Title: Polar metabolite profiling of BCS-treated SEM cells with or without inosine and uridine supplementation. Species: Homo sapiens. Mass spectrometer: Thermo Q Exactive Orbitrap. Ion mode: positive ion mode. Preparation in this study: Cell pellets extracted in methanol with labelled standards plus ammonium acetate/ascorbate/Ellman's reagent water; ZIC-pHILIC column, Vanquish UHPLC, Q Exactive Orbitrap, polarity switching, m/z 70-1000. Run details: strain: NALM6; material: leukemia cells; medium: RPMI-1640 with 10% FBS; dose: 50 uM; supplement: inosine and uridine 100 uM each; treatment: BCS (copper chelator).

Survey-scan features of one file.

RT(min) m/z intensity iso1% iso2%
3.68 537.192 1.2e5 - -
3.68 213.160 8.6e4 - -
3.70 239.175 4.4e5 - -
3.72 150.112 7.1e5 - -
3.72 87.399 2.6e5 - -
3.72 111.055 1.7e5 - -
3.72 869.942 1.5e5 - -
3.72 160.097 1.1e5 - -
3.72 706.589 1.1e5 - -
3.72 176.092 1.1e5 - -
3.76 413.782 4.3e5 - -
3.76 594.030 3.1e5 - -
3.76 271.092 1.9e5 - -
3.76 449.980 1.7e5 - -
3.77 281.099 1.7e5 - -
3.77 702.539 1.4e5 - -
3.77 570.457 1.1e5 - -
3.77 184.133 1.1e5 - -
3.79 162.076 5.3e5 - -
3.79 166.093 2.1e5 - -
3.79 436.933 1.2e5 - -
3.79 247.088 1.1e5 - -
3.81 90.108 2.9e5 - -
3.81 355.111 1.2e5 - -
3.81 72.044 9.5e4 - -
3.83 166.079 2.2e5 - -
3.83 158.090 2.2e5 - -
3.83 572.085 1.7e5 - -
3.83 604.057 1.6e5 - -
3.83 171.103 1.4e5 - -
3.83 178.118 1.2e5 - -
3.83 322.295 1.0e5 - -
3.83 420.318 9.1e4 - -
3.85 128.101 9.7e5 - -
3.85 166.094 2.1e5 - -
3.85 137.059 1.7e5 - -
3.85 782.472 1.5e5 - -
3.85 199.116 1.3e5 - -
3.85 428.248 1.3e5 - -
3.85 251.046 7.9e4 - -
3.87 111.081 3.3e5 - -
3.87 166.143 1.5e5 - -
3.87 207.113 1.5e5 - -
3.87 186.222 1.1e5 - -
3.87 188.055 9.4e4 - -
3.87 771.605 9.0e4 - -
3.89 126.101 9.5e5 - -
3.89 158.117 3.4e5 - -
3.89 414.066 1.3e5 - -
3.89 120.076 1.2e5 - -
3.91 413.952 1.7e5 - -
3.91 168.093 1.5e5 - -
3.91 337.031 1.3e5 - -
3.91 435.939 1.3e5 - -
3.91 136.039 1.3e5 - -
3.91 807.516 1.0e5 - -
3.91 368.425 8.2e4 - -
3.93 103.054 3.6e5 - -
3.93 190.086 2.1e5 - -
3.93 174.076 1.9e5 - -
3.93 795.571 1.2e5 - -
3.95 562.058 4.1e5 - -
3.95 131.049 3.9e5 - -
3.95 425.011 1.5e5 - -
3.95 328.109 1.1e5 - -
3.95 830.905 1.1e5 - -
3.95 77.038 9.6e4 - -
3.97 270.060 3.9e5 - -
3.97 71.939 2.4e5 - -
3.97 166.093 2.0e5 - -
3.97 140.079 1.9e5 - -
3.97 371.314 1.5e5 - -
3.97 85.394 8.5e4 - -
3.97 176.051 8.3e4 - -
3.98 86.096 4.8e5 - -
3.98 118.065 4.5e5 - -
3.98 808.019 1.2e5 - -
3.98 370.278 8.7e4 - -
3.98 138.055 7.2e4 - -
4.00 407.000 1.4e5 - -
4.00 168.090 1.2e5 - -
4.00 230.066 9.7e4 - -
4.02 414.050 2.6e5 - -
4.02 284.294 1.2e5 - -
4.02 129.066 1.0e5 - -
4.02 87.511 9.2e4 - -
4.04 136.112 2.4e5 - -
4.04 814.972 1.9e5 - -
4.04 253.116 1.8e5 - -
4.04 216.087 1.5e5 - -
4.04 436.932 1.3e5 - -
4.04 548.504 8.9e4 - -
4.06 413.936 1.4e5 - -
4.06 90.547 1.2e5 - -
4.06 742.535 1.2e5 - -
4.06 782.974 7.8e4 - -
4.08 414.223 4.5e5 23 -
4.08 414.059 2.0e5 - -
4.08 824.485 1.3e5 - -
4.08 202.180 1.1e5 - -
4.08 128.107 1.1e5 - -
4.08 413.023 1.1e5 - -
4.08 584.858 9.1e4 - -
4.10 124.087 7.6e5 - -
4.10 254.125 4.8e5 - -
4.10 396.979 4.5e5 - -
4.10 413.960 3.3e5 - -
4.10 170.096 1.0e5 - -
4.10 267.084 8.9e4 - -
4.10 251.047 8.7e4 - -
4.10 218.102 8.5e4 - -
4.10 798.598 8.1e4 - -
4.10 778.571 7.6e4 - -
4.10 190.107 7.5e4 - -
4.10 84.284 6.7e4 - -
4.12 175.144 3.8e5 - -
4.12 421.258 1.7e5 - -
4.12 74.060 1.7e5 - -
4.12 147.092 1.1e5 - -
4.12 294.115 1.1e5 - -
4.12 693.408 1.1e5 - -
4.12 737.435 1.0e5 - -
4.12 648.627 9.9e4 - -
4.12 614.483 7.8e4 - -
4.14 606.871 1.6e5 - -
4.14 90.218 1.4e5 - -
4.14 649.382 1.1e5 - -
4.14 377.233 9.6e4 - -
4.14 183.076 8.6e4 - -
4.14 791.562 8.1e4 - -
4.14 152.034 6.9e4 - -
4.16 125.071 8.6e5 - -
4.16 71.939 2.0e5 - -
4.16 608.385 1.5e5 - -
4.16 369.351 1.1e5 - -
4.16 139.050 1.0e5 - -
4.18 414.228 6.0e5 - -
4.18 158.190 2.1e5 - -
4.18 414.067 1.7e5 - -
4.18 760.961 1.1e5 - -
4.18 675.437 8.6e4 - -
4.18 709.490 7.6e4 - -
4.20 141.139 4.1e5 - -
4.20 217.071 1.6e5 - -
4.20 205.071 1.5e5 - -
4.20 174.185 1.0e5 - -
4.21 752.514 1.2e5 - -
4.21 102.091 8.0e4 - -
4.23 201.087 4.8e5 - -
4.23 144.102 2.8e5 - -
4.23 132.096 2.2e5 - -
4.23 164.143 1.8e5 - -
4.23 763.491 1.3e5 - -
4.23 807.516 9.5e4 - -
4.23 748.612 9.0e4 - -
4.25 124.087 7.8e5 - -
4.25 132.061 1.7e5 - -
4.25 400.304 7.8e4 - -
4.27 270.315 2.0e5 - -
4.27 133.108 1.0e5 - -
4.27 537.192 9.9e4 - -
4.27 696.436 7.7e4 - -
4.27 721.590 6.2e4 - -
4.29 71.939 1.9e5 - -
4.29 785.503 1.1e5 - -
4.29 90.055 9.7e4 - -
4.29 227.102 9.0e4 - -
4.29 717.437 8.4e4 - -
4.29 350.326 8.3e4 - -
4.29 152.071 8.3e4 - -
4.31 417.997 4.0e5 - -
4.31 89.995 3.9e5 - -
4.31 413.769 2.2e5 - -
4.31 86.098 1.7e5 - -
4.31 84.620 1.2e5 - -
4.31 281.140 1.1e5 - -
4.31 340.348 1.1e5 - -
4.31 256.263 9.0e4 - -
4.31 280.162 8.9e4 - -
4.33 413.775 4.9e5 - -
4.33 128.034 9.9e4 - -
4.33 355.005 9.8e4 - -
4.35 415.037 2.0e5 - -
4.35 577.413 1.1e5 - -
4.35 305.268 9.5e4 - -
4.37 178.159 1.7e5 - -
4.37 782.472 1.4e5 - -
4.37 681.482 9.3e4 - -
4.39 124.087 8.0e5 - -
4.39 150.128 2.1e5 - -
4.39 180.146 1.3e5 - -
4.39 282.279 1.0e5 - -
4.41 132.097 3.4e5 - -
4.41 544.033 3.0e5 - -
4.41 414.242 1.6e5 - -
4.41 371.314 1.3e5 - -
4.41 87.399 1.1e5 - -
4.41 216.196 9.3e4 - -
4.41 90.547 8.3e4 - -
4.41 179.064 7.3e4 - -
4.41 403.119 7.2e4 - -
4.41 86.075 6.2e4 - -
4.41 271.038 5.9e4 - -
4.43 562.343 1.2e5 - -
4.43 142.063 1.1e5 - -
4.43 421.258 9.0e4 - -
4.43 113.071 8.6e4 - -
4.43 121.069 7.5e4 - -
4.44 189.087 1.2e5 - -
4.44 328.109 9.8e4 - -
4.44 150.112 8.7e4 - -
4.44 717.561 8.6e4 - -
4.44 794.568 8.3e4 - -
4.44 191.143 7.9e4 - -
4.44 72.050 7.8e4 - -
4.44 299.161 7.1e4 - -
4.46 76.076 1.1e5 - -
4.46 248.149 8.9e4 - -
4.46 693.408 7.1e4 - -
4.48 139.050 9.0e4 - -
4.48 254.108 7.5e4 - -
4.48 152.034 6.8e4 - -
4.50 414.050 3.2e5 - -
4.50 327.008 1.5e5 - -
4.50 90.547 1.1e5 - -
4.50 139.075 8.0e4 - -
4.52 90.108 3.6e5 - -
4.52 810.055 1.8e5 - -
4.52 810.038 1.7e5 - -
4.52 149.064 1.4e5 - -
4.52 90.218 1.4e5 - -
4.52 213.098 7.1e4 - -
4.54 435.939 1.3e5 - -
4.54 502.244 8.9e4 - -
4.54 658.509 7.5e4 - -
4.56 103.500 3.5e5 - -
4.56 203.074 1.7e5 - -
4.56 209.092 1.5e5 - -
4.56 103.039 1.3e5 - -
4.56 137.071 1.2e5 - -
4.56 115.075 9.8e4 - -
4.56 114.091 9.7e4 - -
4.56 760.459 9.2e4 - -
4.56 138.055 8.9e4 - -
4.56 400.304 7.8e4 - -
4.58 124.087 7.7e5 - -
4.58 142.050 2.9e5 - -
4.58 414.979 2.8e5 - -
4.58 266.088 1.5e5 - -
4.58 310.310 1.2e5 - -
4.58 203.055 8.0e4 - -
4.60 413.784 5.3e5 - -
4.60 413.022 1.3e5 - -
4.60 414.781 1.1e5 - -
4.60 315.174 1.1e5 - -
4.62 86.060 1.3e5 - -
4.62 174.040 9.4e4 - -
4.62 468.388 6.7e4 - -
4.64 413.951 3.1e5 - -
4.64 118.081 3.1e5 - -
4.64 414.220 2.5e5 - -
4.64 395.994 1.9e5 - -
4.64 150.104 1.2e5 - -
4.64 830.905 8.7e4 - -
4.64 103.751 7.6e4 - -
4.64 269.211 7.1e4 - -
4.66 193.090 2.3e5 - -
4.66 136.039 1.2e5 - -
4.66 114.055 7.5e4 - -
4.67 430.001 3.5e5 - -
4.67 245.076 2.7e5 - -
4.67 413.790 2.5e5 - -
4.67 350.985 1.7e5 - -
4.67 201.052 1.5e5 - -
4.67 275.076 1.4e5 - -
4.67 398.976 1.2e5 - -
4.67 175.148 1.1e5 - -
4.67 213.160 1.0e5 - -
4.67 251.046 8.3e4 - -
4.69 415.097 8.3e5 17 -
4.69 132.097 5.1e5 - -
4.69 271.038 1.8e5 - -
4.69 215.066 1.1e5 - -
4.69 362.973 9.8e4 - -
4.69 179.064 8.6e4 - -
4.71 231.097 5.2e5 - -
4.71 118.082 5.0e5 - -
4.71 228.098 3.6e5 - -
4.71 431.093 3.5e5 - -
4.71 438.060 2.4e5 - -
4.73 138.116 9.9e5 - -
4.73 141.066 4.7e5 - -
4.73 535.092 4.2e5 - -
4.73 125.090 2.2e5 - -
4.73 225.087 2.0e5 - -
4.73 188.092 1.8e5 - -
4.73 260.076 1.6e5 - -
4.73 276.071 1.5e5 - -
4.75 162.076 8.2e5 - -
4.75 119.083 4.8e5 - -
4.75 173.128 4.1e5 - -
4.75 146.980 3.1e5 - -
4.75 719.465 2.7e5 81 -
4.75 287.087 2.6e5 - -
4.75 763.490 2.5e5 - -
4.75 138.122 1.7e5 - -
4.75 139.113 1.4e5 - -
4.75 650.467 1.4e5 - -
4.75 492.985 1.4e5 - -
4.75 329.061 1.3e5 - -
4.75 180.146 1.3e5 - -
4.75 780.551 1.3e5 - -
4.75 347.097 1.2e5 - -
4.75 170.096 1.2e5 - -
4.75 275.087 1.2e5 - -
4.75 217.118 1.2e5 - -
4.75 127.050 1.2e5 - -
4.75 420.150 1.1e5 - -
4.75 213.087 1.1e5 - -
4.75 808.018 1.1e5 - -
4.75 774.633 1.1e5 - -
4.77 219.097 1.1e6 10 -
4.77 301.048 7.9e5 - -
4.77 144.982 6.3e5 - -
4.77 393.285 2.9e5 - -
4.77 459.070 2.5e5 - -
4.77 108.044 2.2e5 - -
4.77 785.503 2.2e5 136 -
4.77 189.087 1.9e5 - -
4.77 194.085 1.9e5 - -
4.77 526.022 1.5e5 - -
4.77 90.547 1.5e5 - -
4.77 832.584 1.4e5 - -
4.77 281.139 1.4e5 - -
4.77 904.589 1.3e5 - -
4.77 203.062 1.2e5 - -
4.77 702.539 1.2e5 - -
4.77 123.080 1.2e5 - -
4.79 718.573 4.9e5 - -
4.79 741.979 2.5e5 - -
4.79 697.451 2.5e5 - -
4.79 534.401 2.2e5 - -
4.79 782.471 1.7e5 - -
4.79 213.098 1.6e5 - -
4.79 470.068 1.5e5 - -
4.79 627.534 1.5e5 - -
4.79 829.530 1.4e5 - -
4.79 147.080 1.3e5 - -
4.79 517.421 1.3e5 - -
4.79 87.093 1.1e5 - -
4.79 380.336 1.1e5 - -
4.79 86.117 1.0e5 - -
4.79 174.128 9.7e4 - -
4.81 118.082 7.7e5 - -
4.81 628.381 4.5e5 - -
4.81 118.120 3.3e5 - -
4.81 556.105 3.1e5 - -
4.81 694.922 2.7e5 - -
4.81 91.107 2.5e5 - -
4.81 477.950 2.5e5 - -
4.81 807.517 2.4e5 - -
4.81 294.054 2.0e5 - -
4.81 394.170 1.7e5 - -
4.81 87.399 1.7e5 - -
4.81 521.084 1.7e5 - -
4.81 675.438 1.6e5 - -
4.81 206.066 1.6e5 - -
4.81 407.000 1.5e5 - -
4.81 719.540 1.2e5 - -
4.81 445.946 1.2e5 - -
4.81 778.572 9.4e4 - -
4.83 763.992 1.9e5 - -
4.83 444.033 1.8e5 - -
4.83 570.457 1.5e5 - -
4.83 147.092 1.4e5 - -
4.83 796.582 1.3e5 - -
4.83 752.513 1.2e5 - -
4.83 176.139 1.2e5 - -
4.83 113.071 1.1e5 - -
4.85 118.091 5.7e5 - -
4.85 283.038 4.9e5 - -
4.85 443.040 4.0e5 - -
4.85 118.093 2.7e5 - -
4.85 745.556 2.6e5 - -
4.85 562.343 2.2e5 63 -
4.85 227.102 1.8e5 - -
4.85 818.929 1.6e5 - -
4.85 567.063 1.6e5 - -
4.85 202.180 1.5e5 - -
4.85 760.961 1.5e5 - -
4.85 353.324 1.4e5 - -
4.85 425.010 1.2e5 - -
4.85 119.093 1.1e5 - -
4.85 434.311 1.1e5 - -
4.87 474.009 3.5e5 - -
4.87 118.121 3.1e5 - -
4.87 736.432 2.8e5 - -
4.87 716.434 2.7e5 47 -
4.87 741.478 2.0e5 - -
4.87 132.143 2.0e5 - -
